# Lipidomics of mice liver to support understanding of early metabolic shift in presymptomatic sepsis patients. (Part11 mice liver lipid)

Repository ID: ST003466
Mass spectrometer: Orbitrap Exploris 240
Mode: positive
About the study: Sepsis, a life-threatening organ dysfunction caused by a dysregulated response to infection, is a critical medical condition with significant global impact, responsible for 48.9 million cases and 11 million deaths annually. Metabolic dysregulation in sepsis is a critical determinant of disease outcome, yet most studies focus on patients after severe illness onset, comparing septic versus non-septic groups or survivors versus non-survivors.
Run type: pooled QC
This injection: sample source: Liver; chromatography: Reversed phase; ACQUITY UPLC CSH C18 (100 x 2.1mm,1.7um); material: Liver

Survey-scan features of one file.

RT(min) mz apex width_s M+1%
1.71 568.155 3.3e6 4 47
1.71 429.089 1.1e6 7 38
1.71 561.053 9.0e5 4 44
1.71 545.079 6.2e5 7 51
1.71 582.171 4.9e5 4 45
1.72 630.174 7.1e5 5 -
1.72 650.439 5.1e5 8 41
1.72 631.175 4.9e5 4 63
1.78 355.070 2.1e6 7 28
1.81 382.368 1.1e6 3 25
1.81 373.081 1.1e6 4 28
1.81 521.118 9.9e5 5 47
1.81 358.368 7.2e5 3 22
1.81 556.155 4.4e5 5 42
1.82 584.187 5.4e5 5 49
1.83 300.290 5.5e5 3 22
1.86 505.087 1.8e6 5 42
1.86 545.079 7.6e5 3 -
1.86 582.171 5.4e5 4 55
1.88 568.155 2.6e6 4 49
1.88 540.124 2.2e6 4 44
1.88 561.053 7.8e5 3 52
1.90 662.322 5.7e5 3 33
1.91 546.353 1.1e6 4 29
1.91 427.303 6.0e5 3 22
1.91 608.324 5.3e5 4 30
1.95 286.229 1.8e6 2 -
1.95 570.154 6.6e5 2 -
1.96 523.097 4.9e6 3 46
1.97 269.226 3.0e6 3 -
2.00 267.000 4.0e6 4 -
2.00 580.192 3.3e6 5 -
2.00 341.055 2.7e6 5 -
2.00 505.106 1.9e6 5 -
2.00 207.033 1.8e6 6 -
2.01 503.107 5.6e6 5 -
2.01 569.192 3.7e6 7 -
2.01 226.042 3.5e6 4 -
2.01 504.108 3.5e6 5 -
2.01 268.978 3.3e6 5 -
2.01 581.189 3.2e6 6 -
2.01 227.452 2.3e6 5 -
2.01 536.166 2.2e6 5 -
2.01 250.038 2.1e6 5 -
2.02 429.089 2.8e6 5 -
2.02 599.222 2.8e6 6 -
2.04 568.191 4.2e6 8 -
2.04 284.331 2.8e6 4 -
2.05 579.104 1.3e6 8 -
2.08 523.097 2.7e6 4 48
2.08 541.122 1.1e6 3 -
2.08 542.122 7.8e5 3 -
2.08 561.053 5.2e5 4 -
2.09 614.143 4.9e6 6 62
2.09 597.116 2.6e6 4 60
2.09 568.156 1.1e6 5 -
2.09 569.157 6.9e5 5 -
2.09 238.099 3.7e5 46 -
2.10 214.917 4.3e5 4 -
2.12 642.174 6.7e5 5 -
2.12 508.189 6.0e5 4 -
2.14 892.439 4.0e5 5 68
2.15 714.605 2.5e6 5 -
2.15 713.611 5.4e5 5 -
2.15 580.106 4.7e5 12 -
2.16 745.513 4.7e6 3 44
2.16 415.237 3.4e6 5 25
2.16 707.503 2.3e6 4 47
2.16 685.520 1.0e6 3 36
2.16 713.512 9.6e5 3 40
2.16 480.157 9.6e5 8 -
2.16 735.485 7.6e5 3 50
2.16 499.188 7.2e5 5 29
2.16 669.156 5.9e5 4 65
2.16 401.247 5.3e5 5 24
2.16 371.240 5.2e5 5 -
2.16 712.590 4.7e5 4 -
2.16 769.472 4.4e5 3 48
2.16 729.536 3.8e5 3 -
2.17 685.577 2.3e6 3 -
2.17 690.533 1.9e6 5 -
2.17 429.089 1.9e6 5 35
2.17 483.226 1.4e6 5 17
2.17 373.081 1.3e6 4 31
2.17 313.274 1.0e6 4 22
2.17 797.475 7.3e5 4 43
2.17 331.284 6.6e5 5 28
2.17 683.543 5.4e5 3 -
2.17 706.507 4.5e5 4 -
2.17 399.259 4.3e5 5 -
2.17 717.546 4.3e5 3 -
2.17 369.240 3.9e5 4 -
2.17 791.453 3.6e5 4 -
2.18 447.099 5.0e6 3 36
2.18 715.609 1.0e6 5 -
2.18 241.074 7.8e5 3 -
2.18 728.622 5.6e5 5 40
2.18 690.473 5.1e5 4 33
2.18 538.387 3.5e5 5 -
2.19 533.280 2.0e6 5 48
2.19 742.637 1.2e6 6 53
2.20 597.116 2.6e6 5 53
2.21 228.196 5.6e5 4 -
2.22 375.096 1.5e6 5 17
2.22 431.384 1.0e6 4 21
2.22 388.394 7.5e5 48 -
2.22 459.416 6.7e5 3 30
2.23 448.185 5.4e6 4 40
2.23 505.087 1.5e6 6 53
2.23 431.159 1.1e6 4 34
2.23 642.174 9.8e5 5 49
2.23 490.232 6.7e5 4 45
2.23 462.201 4.2e5 3 -
2.23 617.398 3.8e5 5 40
2.24 732.188 6.4e5 4 54
2.26 690.141 4.2e6 5 59
2.26 718.172 2.2e6 5 60
2.26 746.203 4.7e5 3 66
2.27 568.155 4.5e6 6 51
2.27 561.053 1.3e6 5 50
2.27 545.079 9.4e5 5 48
2.27 582.172 7.2e5 5 50
2.27 711.070 4.3e5 5 -
2.30 224.128 9.3e5 49 -
2.30 522.204 3.6e5 9 46
2.31 445.120 2.7e6 5 38
2.31 494.173 1.0e6 4 46
2.31 477.146 4.4e5 4 43
2.32 538.387 7.9e5 5 36
2.32 725.278 5.1e5 4 52
2.33 623.063 6.2e5 5 40
2.34 547.083 1.8e6 4 43
2.34 415.037 5.1e5 6 37
2.34 424.415 4.7e5 4 27
2.35 704.193 2.7e6 4 68
2.35 760.255 5.5e5 4 53
2.35 687.166 4.9e5 4 60
2.35 669.156 4.5e5 5 60
2.35 587.389 3.9e5 4 39
2.35 630.173 3.8e5 3 48
2.36 732.224 4.8e5 7 63
2.38 579.106 1.3e6 6 54
2.38 615.143 1.1e6 11 -
2.38 616.141 7.9e5 11 49
2.39 597.116 2.7e6 5 57
2.40 690.141 4.0e6 3 61
2.40 643.414 8.3e5 7 44
2.40 746.203 6.0e5 3 67
2.40 732.188 3.6e5 3 -
2.41 718.172 1.5e6 3 71
2.41 357.049 1.1e6 4 25
2.41 540.148 7.0e5 5 33
2.41 433.084 4.6e5 4 20
2.41 359.028 4.1e5 5 34
2.41 241.074 3.7e5 4 -
2.42 596.223 2.6e6 4 58
2.42 299.062 1.9e6 5 22
2.42 568.192 7.2e5 3 47
2.42 610.239 6.5e5 4 55
2.42 431.384 6.4e5 3 22
2.42 298.082 6.3e5 5 -
2.42 281.051 5.2e5 6 22
2.42 489.146 4.1e5 5 52
2.42 228.196 4.0e5 5 -
2.43 559.131 4.1e6 4 47
2.43 297.082 2.9e6 5 -
2.43 575.105 2.5e6 5 53
2.43 299.078 4.4e5 4 9
2.43 459.416 3.6e5 5 25
2.48 704.193 1.4e6 5 64
2.50 282.905 3.6e5 30 -
2.51 405.245 2.9e6 4 -
2.51 406.252 2.2e6 4 27
2.54 614.143 3.2e6 5 51
2.54 597.116 2.2e6 5 52
2.54 642.174 7.0e5 5 54
2.58 429.089 5.3e6 5 39
2.58 547.403 4.4e5 4 35
2.60 464.126 4.7e6 5 37
2.60 485.055 2.3e6 5 36
2.63 704.193 9.4e5 5 67
2.63 410.399 6.4e5 4 30
2.64 519.139 2.0e6 5 47
2.64 627.419 1.2e6 4 41
2.64 461.115 4.8e5 4 37
2.66 690.140 5.0e5 4 54
2.79 582.208 2.1e6 6 53
2.79 519.139 1.9e6 5 47
2.79 559.132 9.9e5 5 49
2.79 575.106 7.7e5 5 48
2.79 552.403 5.0e5 6 34
2.84 614.142 1.1e6 4 -
2.84 764.159 5.1e5 3 -
2.84 705.193 4.3e5 3 -
2.85 616.141 5.0e5 3 -
2.89 686.256 5.6e6 6 -
2.90 207.033 4.4e6 5 -
2.90 655.206 4.2e6 7 -
2.91 281.052 3.8e6 5 -
2.91 315.093 2.8e6 4 -
2.92 359.028 5.5e6 5 -
2.92 268.978 5.4e6 6 -
2.92 643.210 4.8e6 5 -
2.92 636.149 4.7e6 6 -
2.92 642.210 4.7e6 8 -
2.92 227.022 4.5e6 5 -
2.92 375.095 3.9e6 6 -
2.92 227.450 3.7e6 5 -
2.92 226.042 3.0e6 4 -
2.93 248.059 5.2e6 5 -
2.93 449.114 3.9e6 3 -
2.94 430.090 2.9e6 5 -
2.97 764.158 1.9e6 5 48
3.00 642.174 2.5e6 5 31
3.00 635.073 4.2e5 5 -
3.03 579.105 1.4e6 4 -
3.03 597.117 9.3e5 4 -
3.03 704.191 7.2e5 3 -
3.03 588.418 6.8e5 3 -
3.03 598.116 6.0e5 3 -
3.03 706.191 5.6e5 3 -
3.03 371.241 5.4e5 3 -
3.04 616.140 3.8e6 5 39
3.04 732.223 5.8e5 4 -
3.04 282.905 3.6e5 7 -
3.05 760.257 4.9e5 5 -
3.08 688.161 3.6e6 5 61
3.08 671.135 2.3e6 4 68
3.08 778.212 7.6e5 5 -
3.08 716.192 5.7e5 4 56
3.08 654.125 4.8e5 6 -
3.08 655.123 3.9e5 4 37
3.09 780.209 4.9e5 5 -
3.09 575.105 4.8e5 3 52
3.09 744.224 4.4e5 5 -
3.10 792.191 1.0e6 3 77
3.10 559.131 5.9e5 5 -
3.11 764.159 2.8e6 3 -
3.11 765.160 2.3e6 3 73
3.11 820.222 6.5e5 3 -
3.11 729.123 6.2e5 3 -
3.11 821.222 5.9e5 3 73
3.11 730.124 5.5e5 3 58
3.11 591.462 5.1e5 3 -
3.12 429.279 4.8e5 5 -
3.13 801.576 4.5e6 3 48
3.13 443.268 3.7e6 5 21
3.13 359.316 2.1e6 4 30
3.13 739.605 1.7e6 3 43
3.13 341.305 1.6e6 4 18
3.13 741.581 1.3e6 3 48
3.13 791.548 8.5e5 4 38
3.13 853.538 6.8e5 5 46
3.13 397.272 5.8e5 5 25
3.13 785.598 4.0e5 3 55
3.15 741.640 2.3e6 4 -
3.15 770.668 2.0e6 5 40
3.15 746.595 1.9e6 5 -
3.15 763.566 1.9e6 5 51
3.15 769.574 1.2e6 4 44
3.15 464.162 9.2e5 4 36
3.15 770.535 5.7e5 3 -
3.15 769.671 4.5e5 4 -
3.15 848.517 3.9e5 5 -
3.16 511.256 1.3e6 5 -
3.16 690.139 1.2e6 3 66
3.16 371.240 6.5e5 5 -
3.16 784.685 4.7e5 5 -
3.16 427.290 4.3e5 5 -
3.17 798.699 1.2e6 6 51
3.17 357.049 1.0e6 4 27
3.17 373.081 8.2e5 8 30
3.17 580.106 5.9e5 8 -
3.17 300.145 4.6e5 40 -
3.17 236.168 4.0e5 5 -
3.17 718.171 4.0e5 3 -
3.18 480.405 5.2e5 3 -
3.18 433.065 3.6e5 3 -
3.19 642.175 3.1e6 4 56
3.19 597.116 2.1e6 5 56
3.19 656.191 8.4e5 6 63
3.20 579.105 1.2e6 8 -
3.20 635.072 4.6e5 3 -
3.20 651.123 3.9e5 4 -
3.21 634.151 4.6e5 3 -
3.21 581.105 4.2e5 7 -
3.21 438.379 3.8e5 36 -
3.22 564.251 2.2e6 4 50
3.22 543.133 7.4e5 3 -
3.22 536.220 6.9e5 3 -
3.22 548.220 6.8e5 3 -
3.22 462.147 6.0e5 4 -
3.22 281.053 5.6e5 7 -
3.22 527.160 5.3e5 3 -
3.22 570.457 4.2e5 10 -
3.22 227.450 4.1e5 5 -
3.22 482.405 3.8e5 41 -
3.23 686.236 2.1e6 3 42
3.23 359.029 1.6e6 3 25
3.23 636.130 1.4e6 3 61
3.23 203.086 1.3e6 5 -
3.23 672.218 1.0e6 3 -
3.23 484.384 4.3e5 5 -
3.24 632.169 3.0e6 3 -
3.24 391.284 2.4e6 3 22
3.24 658.202 2.0e6 3 -
3.24 635.127 1.9e6 3 -
3.24 659.204 1.6e6 3 68
3.24 464.374 1.2e6 3 28
3.24 413.266 6.3e5 3 -
3.24 674.219 4.8e5 3 -
3.24 341.018 3.6e5 6 -
3.25 575.105 4.4e6 5 49
3.25 537.149 3.5e6 4 44
3.25 415.037 3.3e6 4 39
3.25 580.193 1.1e6 3 46
3.25 621.102 9.9e5 4 59
3.25 536.165 8.8e5 3 -
3.25 436.342 5.9e5 5 -
3.25 643.084 3.6e5 3 -
3.27 596.223 2.8e6 5 55
3.27 552.161 7.6e5 3 -
3.27 553.161 5.6e5 3 -
3.27 834.276 4.1e5 3 -
3.28 507.103 5.2e6 4 50
3.28 778.212 5.1e6 4 68
3.28 431.068 2.4e6 5 35
3.28 505.086 1.4e6 4 39
3.28 642.211 7.8e5 3 57
3.28 489.056 7.1e5 3 -
3.29 633.150 2.7e6 5 59
3.29 649.124 2.5e6 4 56
3.29 632.193 2.3e6 6 31
3.29 684.258 1.4e6 4 61
3.29 241.074 7.4e5 3 -
3.29 792.191 4.5e5 3 67
3.30 688.162 2.7e6 6 66
3.30 764.159 1.2e6 4 74
3.30 671.136 5.0e5 3 66
3.32 393.298 3.0e6 3 22
3.32 416.374 1.8e6 4 25
3.32 444.405 1.4e6 3 28
3.32 259.190 1.1e6 4 17
3.32 430.389 7.4e5 4 32
3.32 409.272 5.8e5 3 30
3.32 840.161 4.0e5 5 73
3.34 594.158 3.0e6 4 -
3.34 595.156 2.0e6 5 41
3.38 778.211 2.9e6 5 69
3.38 524.130 1.2e6 4 48
3.38 598.112 4.5e5 7 -
3.42 506.209 2.7e6 4 49
3.42 482.173 1.6e6 3 35
3.42 499.107 1.6e6 3 42
3.42 483.134 6.5e5 5 45
3.43 299.062 4.7e6 4 -
3.43 461.151 3.0e6 3 37
3.43 298.082 2.0e6 4 -
3.43 281.051 1.4e6 4 23
3.43 299.078 1.4e6 3 17
3.43 221.084 1.2e6 4 -
3.43 239.095 1.1e6 4 18
3.43 415.037 8.9e5 4 -
3.43 300.061 8.7e5 5 -
3.43 375.095 6.8e5 4 25
3.43 642.209 4.8e5 4 62
3.44 670.242 4.8e6 4 60
3.44 649.124 4.2e6 4 54
3.44 611.168 3.7e6 4 54
3.44 429.089 3.1e6 4 39
3.44 684.257 2.9e6 4 71
3.44 202.078 2.8e6 5 12
3.44 723.588 2.8e6 4 54
3.44 362.298 2.2e6 4 59
3.44 503.107 1.9e6 4 48
3.44 447.099 1.5e6 4 31
3.44 301.058 6.0e5 5 15
3.44 203.086 5.3e5 5 -
3.45 640.231 1.1e6 3 57
3.45 597.133 9.2e5 3 -
3.45 566.176 9.1e5 3 49
3.45 686.236 6.5e5 3 68
3.45 225.043 4.4e5 6 -
3.46 658.203 3.6e6 3 66
3.46 635.128 2.1e6 3 58
3.46 595.135 1.5e6 3 -
3.46 672.219 1.4e6 3 59
3.46 651.101 1.2e6 3 61
3.46 596.136 1.0e6 3 -
3.49 716.193 7.1e5 4 62
3.49 671.135 6.3e5 4 67
3.49 653.125 5.5e5 17 63
3.52 690.137 8.1e5 3 62
3.55 388.394 1.2e6 44 -
3.55 368.425 1.0e6 4 27
3.55 546.407 6.7e5 5 -
3.55 473.318 6.0e5 3 -
3.56 564.160 2.0e6 3 38
3.56 225.043 1.6e6 3 -
3.56 301.058 1.3e6 5 -
